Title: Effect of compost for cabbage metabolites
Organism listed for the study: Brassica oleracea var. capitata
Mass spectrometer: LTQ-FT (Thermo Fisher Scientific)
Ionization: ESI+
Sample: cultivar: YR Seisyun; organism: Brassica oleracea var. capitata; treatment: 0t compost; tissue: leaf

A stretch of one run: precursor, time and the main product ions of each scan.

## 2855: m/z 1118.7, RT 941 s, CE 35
mz_values = [843.9,922.6];
intensity_values = [9390,10000];

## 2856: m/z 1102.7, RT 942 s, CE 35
mz_values = [339.2,357.3,372.4,485.3,486.3,504.3,607.3,608.4,647.2,648.3,665.3,666.4,891.5,892.4,893.4,971.5,1043.4,1044.5,1083.6,1084.7];
intensity_values = [532,407,419,1877,1631,439,1062,649,3203,2428,10000,7109,1007,1056,600,687,1163,1777,1852,3594];

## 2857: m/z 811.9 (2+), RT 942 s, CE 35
mz_values = [666.4,680.3,681.1,722.9,723.6,728.6,736.9,737.6,788.6,793.3,793.9,802.3,1066.5,1164.7,1165.6,1166.6,1222.6];
intensity_values = [1549,5298,1455,1036,476,408,10000,3152,2280,432,623,679,764,1108,1748,700,847];

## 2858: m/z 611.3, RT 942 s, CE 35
mz_values = [195.1,196.1,236.2,365.3,366.3,368.2,369.2,397.3,398.3,399.2,436.2,437.2,448.2,449.2,450.2,578.3,579.4];
intensity_values = [1414,665,498,640,1145,477,992,4626,10000,2109,544,1331,4126,9922,2344,3110,777];

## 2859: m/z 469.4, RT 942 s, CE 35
mz_values = [162.0,179.2,307.4,308.2,315.0,322.4,338.1,340.0,367.0,377.0,405.1,410.3,417.5,422.7,425.2,426.3,437.8,441.0,445.4,453.1,458.3,460.4];
intensity_values = [3901,4958,1527,4473,2593,1440,1328,10000,1604,2079,1801,1539,1326,1943,1741,2499,1349,1606,1326,1954,4541,3394];

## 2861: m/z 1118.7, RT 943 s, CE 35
mz_values = [456.1,598.5,795.0,895.2,986.5];
intensity_values = [4636,2776,5088,10000,5537];

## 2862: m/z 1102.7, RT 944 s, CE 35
mz_values = [339.3,485.2,486.2,504.4,607.3,647.3,648.3,665.3,666.3,891.7,892.4,970.3,971.4,1043.4,1044.5,1083.6,1084.7];
intensity_values = [825,1736,1785,449,787,3213,1208,10000,4309,590,939,412,576,1104,1331,1888,2217];

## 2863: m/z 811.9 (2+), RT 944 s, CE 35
mz_values = [666.3,667.1,679.9,680.5,681.5,722.8,723.7,728.2,736.8,737.5,788.6,793.4,794.1,802.3,995.5,1065.7,1066.5,1164.5,1165.6,1166.6,1222.6,1223.6];
intensity_values = [1458,532,1063,4834,694,1180,661,649,10000,5181,2549,431,651,795,423,436,676,889,1938,704,997,460];

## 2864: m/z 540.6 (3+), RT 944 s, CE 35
mz_values = [253.2,379.2,465.5,472.1,484.9,491.1,496.4,514.2,522.2,654.5,715.1,736.5];
intensity_values = [2324,10000,993,740,682,941,402,786,1263,1365,651,3352];

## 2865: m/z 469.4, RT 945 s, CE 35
mz_values = [135.2,146.0,162.2,179.1,248.2,308.2,315.1,322.2,337.3,340.1,366.7,368.5,377.0,388.0,388.8,397.0,407.0,408.3,425.5,433.4,443.0,451.4];
intensity_values = [1888,2966,3904,2375,1390,2893,2443,3042,1138,10000,4099,6621,1205,1133,2251,1565,1207,1600,2119,1681,4197,2551];

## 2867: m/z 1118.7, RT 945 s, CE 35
mz_values = [517.2,712.4,811.6,986.4,1100.9];
intensity_values = [3462,4211,4070,10000,2847];

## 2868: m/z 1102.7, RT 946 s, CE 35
mz_values = [339.2,485.4,486.3,607.3,632.3,647.3,648.4,665.2,666.4,745.4,891.4,892.5,971.5,989.5,1043.5,1044.4,1083.6,1084.6];
intensity_values = [534,2052,1472,840,674,2303,1627,10000,5425,415,533,1110,493,438,991,1423,1517,2211];

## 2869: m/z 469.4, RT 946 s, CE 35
mz_values = [162.2,235.4,242.4,257.2,307.5,315.2,337.4,340.2,346.1,353.2,355.1,361.3,363.0,422.7,424.0,425.1,429.3,445.4,451.1,452.0,455.9,459.8];
intensity_values = [1536,808,1392,1041,2883,4260,972,3657,1037,1041,2979,2158,899,841,1170,1467,3733,2096,10000,1747,816,1194];

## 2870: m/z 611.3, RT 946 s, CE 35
mz_values = [195.1,196.2,236.2,237.2,365.2,366.3,368.3,369.3,397.3,398.3,399.4,436.2,437.2,448.2,449.2,450.3,578.3,579.4,593.3];
intensity_values = [1296,662,561,420,502,1282,611,1065,4514,10000,1637,735,1343,4287,9185,1674,3232,836,464];

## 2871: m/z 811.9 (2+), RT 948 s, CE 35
mz_values = [666.7,680.3,681.0,722.8,723.6,728.2,737.0,738.0,788.6,793.7,802.3,1066.5,1164.6,1165.6,1166.6,1222.6];
intensity_values = [819,3777,1781,958,409,559,10000,762,1744,685,508,592,580,1487,585,562];

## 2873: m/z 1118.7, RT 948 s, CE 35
mz_values = [648.5,667.4,1037.7];
intensity_values = [10000,6235,5830];

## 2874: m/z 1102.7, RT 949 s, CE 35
mz_values = [339.4,485.3,486.3,504.2,607.3,608.4,647.3,648.3,665.3,666.3,746.4,834.3,892.4,893.3,970.3,971.4,1044.5,1083.6,1084.7];
intensity_values = [792,2295,2147,619,903,573,2981,2754,10000,8193,472,407,1144,989,449,771,2324,1403,4407];

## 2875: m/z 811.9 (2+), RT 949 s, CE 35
mz_values = [666.3,667.0,680.3,680.9,681.5,723.1,728.0,736.8,737.5,788.3,789.0,793.7,794.6,802.3,995.6,1066.5,1164.6,1165.6,1166.5,1222.6,1223.7];
intensity_values = [1108,572,5015,1874,942,1948,565,10000,6553,1669,1335,1342,437,641,414,912,772,1920,1145,551,508];

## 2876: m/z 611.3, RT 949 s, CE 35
mz_values = [195.1,196.2,236.3,237.2,365.3,366.2,367.4,368.2,369.2,397.2,398.2,399.2,436.1,437.2,448.3,449.3,450.2,578.2,579.4,593.3];
intensity_values = [1295,533,562,518,573,1053,420,585,1057,4214,9448,2196,863,1482,3779,10000,2512,3113,1182,427];

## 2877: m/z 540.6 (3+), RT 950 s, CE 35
mz_values = [235.2,253.2,341.2,379.1,421.2,679.7];
intensity_values = [1301,1904,411,10000,450,611];

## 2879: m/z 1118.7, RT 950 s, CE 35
mz_values = [821.2,989.2,1018.1,1099.4,1100.9];
intensity_values = [2441,5376,7559,10000,9312];

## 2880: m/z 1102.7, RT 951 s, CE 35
mz_values = [339.2,485.3,486.3,504.3,607.3,608.5,647.2,648.3,665.3,666.4,891.4,892.3,971.4,1043.5,1044.5,1083.7,1084.7];
intensity_values = [529,1941,1027,525,841,447,2654,1615,10000,4182,509,847,478,1002,1245,1808,2189];

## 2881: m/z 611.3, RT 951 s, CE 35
mz_values = [195.1,196.1,236.2,365.2,366.2,368.2,369.2,397.2,398.2,399.2,436.2,437.2,448.3,449.2,450.3,578.3,579.4,593.3];
intensity_values = [1295,514,637,528,1027,527,846,4460,9600,2272,751,1290,3660,10000,2595,2930,1172,466];

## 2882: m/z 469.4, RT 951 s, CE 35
mz_values = [163.3,231.3,281.3,288.4,305.4,315.2,318.3,321.1,352.4,356.2,371.1,379.3,385.5,396.8,407.2,410.2,411.3,439.8,441.8,449.2,451.1,460.8];
intensity_values = [3716,5156,3013,5591,3218,2961,8057,2145,2288,5249,3970,2188,4099,2727,7642,2646,10000,2040,2396,2467,2137,6401];

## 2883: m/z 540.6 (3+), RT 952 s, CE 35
mz_values = [235.1,251.3,253.2,360.1,379.2,403.1,474.8,522.2,719.4,736.6,737.3,991.5];
intensity_values = [2896,682,3398,459,10000,433,1031,805,444,1566,615,504];

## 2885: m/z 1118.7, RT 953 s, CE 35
mz_values = [708.9,759.1,795.2,802.0,854.4,1100.8];
intensity_values = [10000,4050,9419,1881,2561,5576];

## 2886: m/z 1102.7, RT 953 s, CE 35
mz_values = [339.2,485.3,486.3,504.3,598.2,607.4,647.3,648.3,665.3,666.4,892.3,893.5,971.6,1043.4,1044.5,1074.5,1083.6,1084.6];
intensity_values = [643,2051,1434,416,467,791,3455,1401,10000,3984,1027,494,511,1444,1464,407,1650,2747];

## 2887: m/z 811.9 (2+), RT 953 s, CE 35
mz_values = [666.3,667.1,680.3,681.1,723.1,728.6,736.8,737.5,788.3,788.9,793.9,802.3,1066.6,1164.6,1165.6,1166.6,1222.5,1223.5];
intensity_values = [1165,826,4702,2622,1971,740,10000,5532,1617,1205,1155,939,775,939,2124,1083,784,408];

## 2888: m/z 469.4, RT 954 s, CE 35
mz_values = [230.9,279.0,281.4,307.8,318.5,336.8,340.4,347.4,366.5,375.7,401.7,407.2,410.4,418.8,433.2,435.8,437.9,439.4,450.9,453.1,458.0,460.0];
intensity_values = [1902,2976,3218,2028,1965,1941,6597,2241,2966,1930,2100,2698,5728,9453,3347,3242,4348,1937,10000,5630,4268,2281];

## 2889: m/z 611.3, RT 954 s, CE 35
mz_values = [195.1,196.2,236.1,237.3,365.2,366.2,368.3,369.3,397.3,398.3,399.3,436.2,437.2,448.3,449.2,450.3,578.3,579.3,593.3];
intensity_values = [1359,617,632,410,528,1248,654,824,4294,10000,1809,640,1238,3728,9688,2126,3152,923,551];

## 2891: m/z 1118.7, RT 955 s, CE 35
mz_values = [396.4,662.2,775.8,848.9,854.3,947.5,1084.8,1100.7];
intensity_values = [4414,2218,1743,3967,8145,10000,6924,1776];

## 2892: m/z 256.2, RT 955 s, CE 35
mz_values = [88.2,102.2,239.1];
intensity_values = [666,581,10000];

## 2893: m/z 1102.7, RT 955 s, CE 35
mz_values = [339.2,372.1,485.3,486.4,487.4,504.4,607.2,608.4,647.3,648.4,665.3,666.3,834.5,860.4,875.4,892.4,971.5,989.1,1043.8,1044.6,1083.7,1084.7];
intensity_values = [983,569,2484,2263,685,828,765,858,2517,3926,9536,10000,566,604,687,1295,941,869,680,3447,1066,5405];

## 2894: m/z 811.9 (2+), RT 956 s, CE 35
mz_values = [666.2,667.0,680.2,681.0,722.8,723.6,728.5,737.0,737.9,788.6,789.4,794.0,1066.6,1164.5,1165.6,1166.6,1222.6];
intensity_values = [793,479,3616,2404,900,616,423,10000,1107,1895,592,767,523,663,1343,659,612];

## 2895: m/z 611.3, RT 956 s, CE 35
mz_values = [195.1,196.2,236.1,237.2,365.2,366.3,367.3,368.3,369.2,397.3,398.3,399.2,436.2,437.2,438.2,448.2,449.2,450.3,578.2,579.3,593.3];
intensity_values = [1415,478,727,443,763,1434,560,676,995,4727,9756,2805,768,1677,508,4290,10000,2830,3462,1129,553];

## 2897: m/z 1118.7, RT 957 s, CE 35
mz_values = [359.3,523.1,636.7,974.6];
intensity_values = [1638,1542,10000,8130];

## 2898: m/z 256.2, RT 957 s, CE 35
mz_values = [239.2];
intensity_values = [10000];

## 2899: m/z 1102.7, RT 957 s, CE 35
mz_values = [339.2,485.3,486.3,536.3,598.3,607.3,608.3,632.3,647.3,648.3,665.3,666.3,891.5,892.4,893.6,970.6,971.6,989.5,1043.4,1044.4,1083.7,1084.6];
intensity_values = [696,2664,2294,612,601,724,608,567,3904,2539,10000,8955,949,1737,637,620,911,622,1522,2223,2537,4600];

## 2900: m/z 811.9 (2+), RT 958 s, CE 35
mz_values = [666.3,667.1,680.2,681.0,722.9,723.7,728.2,736.8,737.5,788.6,793.7,802.2,1066.5,1164.7,1165.6,1166.6,1222.6];
intensity_values = [1265,411,4358,2137,1053,510,619,10000,4624,2246,1086,812,692,777,1652,681,717];

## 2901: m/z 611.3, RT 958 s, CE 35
mz_values = [195.1,196.2,236.2,365.3,366.2,368.1,369.2,397.2,398.2,399.3,436.3,437.2,448.3,449.3,450.2,578.3,579.3,593.2];
intensity_values = [1376,656,692,607,1163,640,883,4553,10000,1681,506,1225,4050,9995,1633,3650,820,519];

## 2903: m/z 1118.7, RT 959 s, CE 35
mz_values = [727.9,854.8,909.4,986.3,1100.8];
intensity_values = [3337,1537,8125,9702,10000];

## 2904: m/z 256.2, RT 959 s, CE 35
mz_values = [88.2,102.2,239.1];
intensity_values = [584,508,10000];

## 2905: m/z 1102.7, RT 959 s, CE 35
mz_values = [339.3,485.3,486.2,504.3,607.2,608.3,647.3,648.3,665.3,666.4,891.4,892.5,971.5,1043.4,1044.5,1074.6,1083.6,1084.6];
intensity_values = [540,2130,1736,473,827,594,2627,2581,10000,6436,545,1852,502,1167,2166,490,1182,3630];

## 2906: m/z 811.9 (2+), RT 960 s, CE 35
mz_values = [666.3,667.0,680.5,681.5,722.8,723.6,728.1,737.0,738.0,788.4,789.1,793.7,802.2,1066.6,1164.5,1165.6,1166.6,1222.7];
intensity_values = [744,411,4841,620,737,582,488,10000,1008,1097,986,848,669,605,589,1562,527,641];

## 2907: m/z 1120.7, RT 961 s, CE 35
mz_values = [343.1,355.2,544.5,666.0,678.0,732.7,765.7,778.2,790.5,800.6,871.6,890.1,897.7,990.0,992.9,994.8,1007.9,1010.6,1074.3,1093.8];
intensity_values = [3503,1724,433,2627,1134,680,2834,1012,1187,2744,2274,4822,1835,10000,1185,896,2124,2961,3867,6689];

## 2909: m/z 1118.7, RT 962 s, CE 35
mz_values = [991.6,1100.7];
intensity_values = [2937,10000];

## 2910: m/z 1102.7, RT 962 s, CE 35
mz_values = [339.2,485.3,486.2,504.4,598.3,607.2,608.3,647.3,648.3,665.3,666.3,891.3,892.3,893.3,971.5,988.3,1043.5,1044.5,1083.6,1084.6];
intensity_values = [529,2256,1512,464,412,947,465,3088,1306,10000,3596,492,1046,482,479,453,1488,1003,2336,1727];

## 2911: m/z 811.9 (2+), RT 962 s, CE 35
mz_values = [666.6,680.2,681.0,722.8,723.5,736.7,737.5,788.6,789.5,793.6,794.4,802.2,995.6,1065.5,1066.5,1164.7,1165.6,1166.6,1222.0,1222.6,1223.6];
intensity_values = [1510,4377,3704,1257,1284,10000,7617,2878,742,879,1087,1093,521,468,660,927,2313,1223,415,867,598];

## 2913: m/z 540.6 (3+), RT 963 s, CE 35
mz_values = [220.0,244.0,259.2,262.2,329.2,346.1,372.9,419.2,421.2,427.1,464.1,484.8,496.4,498.1,510.0,522.0,522.8,604.0,604.7,705.1,736.4,800.2];
intensity_values = [1437,1389,1354,2499,2372,5391,1870,1370,10000,2576,1553,1567,9082,3008,2421,4182,1360,3550,2917,2668,9531,2485];

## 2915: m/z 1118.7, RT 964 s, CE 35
mz_values = [729.3,1022.2,1046.5,1102.3];
intensity_values = [3799,5244,6260,10000];

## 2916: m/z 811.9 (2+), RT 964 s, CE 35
mz_values = [666.2,667.0,680.2,681.0,722.8,723.5,728.5,737.0,737.9,788.6,794.1,802.2,1066.6,1164.6,1165.6,1166.6,1222.6];
intensity_values = [703,494,3457,1453,709,445,426,10000,703,1604,697,454,504,584,1365,539,701];

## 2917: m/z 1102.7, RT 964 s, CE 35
mz_values = [339.2,485.3,486.3,504.3,607.3,608.3,647.3,648.3,665.3,666.4,745.4,891.3,892.3,1043.4,1044.5,1083.6,1084.7];
intensity_values = [591,2517,1445,524,1075,566,2983,1599,10000,4275,436,543,1093,1372,1237,1826,2686];

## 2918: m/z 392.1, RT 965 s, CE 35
mz_values = [245.1,263.1,317.2,374.1];
intensity_values = [10000,1371,536,432];

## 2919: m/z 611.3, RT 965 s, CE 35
mz_values = [195.1,196.2,236.2,237.2,365.2,366.2,368.3,369.3,397.2,398.2,399.3,436.2,437.2,448.2,449.2,450.3,578.3,579.3,593.2];
intensity_values = [1267,521,544,410,473,1033,516,897,4114,10000,1864,524,1403,4011,9551,1968,3118,883,438];

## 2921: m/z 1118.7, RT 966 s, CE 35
mz_values = [648.5];
intensity_values = [10000];

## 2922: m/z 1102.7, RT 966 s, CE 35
mz_values = [339.2,372.2,485.3,486.4,487.3,607.4,608.3,647.2,648.3,665.2,666.4,778.5,834.2,875.4,891.4,892.4,893.1,971.5,989.2,1044.3,1083.9,1084.6];
intensity_values = [1045,622,1870,1556,474,1058,784,2245,3071,7573,10000,568,497,578,1035,984,828,1015,460,3687,1039,3777];

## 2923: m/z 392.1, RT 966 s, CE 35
mz_values = [245.1,263.1,317.2];
intensity_values = [10000,1515,525];

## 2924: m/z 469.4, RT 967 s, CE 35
mz_values = [164.2,187.0,269.3,310.1,314.5,315.2,331.2,349.1,351.4,360.7,363.1,366.4,394.2,404.4,421.7,423.0,425.6,433.0,451.1,452.0,454.0,460.1];
intensity_values = [1248,837,1053,2834,1530,978,2294,4746,2607,5552,1244,2876,2485,3906,4148,2085,844,952,4011,1052,5220,10000];

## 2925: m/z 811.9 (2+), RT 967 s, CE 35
mz_values = [666.3,667.1,680.2,681.0,723.0,728.1,736.8,737.5,788.3,789.1,793.7,794.4,802.2,995.4,1065.6,1066.5,1164.6,1165.5,1166.5,1222.6,1223.5];
intensity_values = [1032,432,4272,2191,1588,637,10000,4531,1779,1210,996,410,844,452,486,784,750,1931,732,697,425];

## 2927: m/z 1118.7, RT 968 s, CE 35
mz_values = [818.9,1083.6];
intensity_values = [10000,7388];

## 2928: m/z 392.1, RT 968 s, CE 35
mz_values = [245.1,263.0,317.2];
intensity_values = [10000,1703,620];

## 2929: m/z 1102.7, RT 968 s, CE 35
mz_values = [339.3,485.3,486.2,487.1,599.4,607.2,647.2,648.3,665.3,666.3,746.4,891.3,892.3,893.4,971.6,1043.5,1044.5,1083.6,1084.7];
intensity_values = [908,2856,1476,424,431,583,2725,2500,10000,7129,484,712,1642,897,613,593,1522,1876,3181];

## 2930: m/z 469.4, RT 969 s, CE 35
mz_values = [221.2,247.3,307.0,311.0,323.2,331.1,334.2,338.1,349.1,351.0,363.2,382.9,394.3,402.6,405.2,421.2,423.1,433.4,437.2,449.1,449.8,451.0];
intensity_values = [1776,1511,10000,1655,1492,2566,1333,2140,2571,2937,3064,2522,1455,4143,2878,1721,3918,1063,1062,3848,3320,2827];
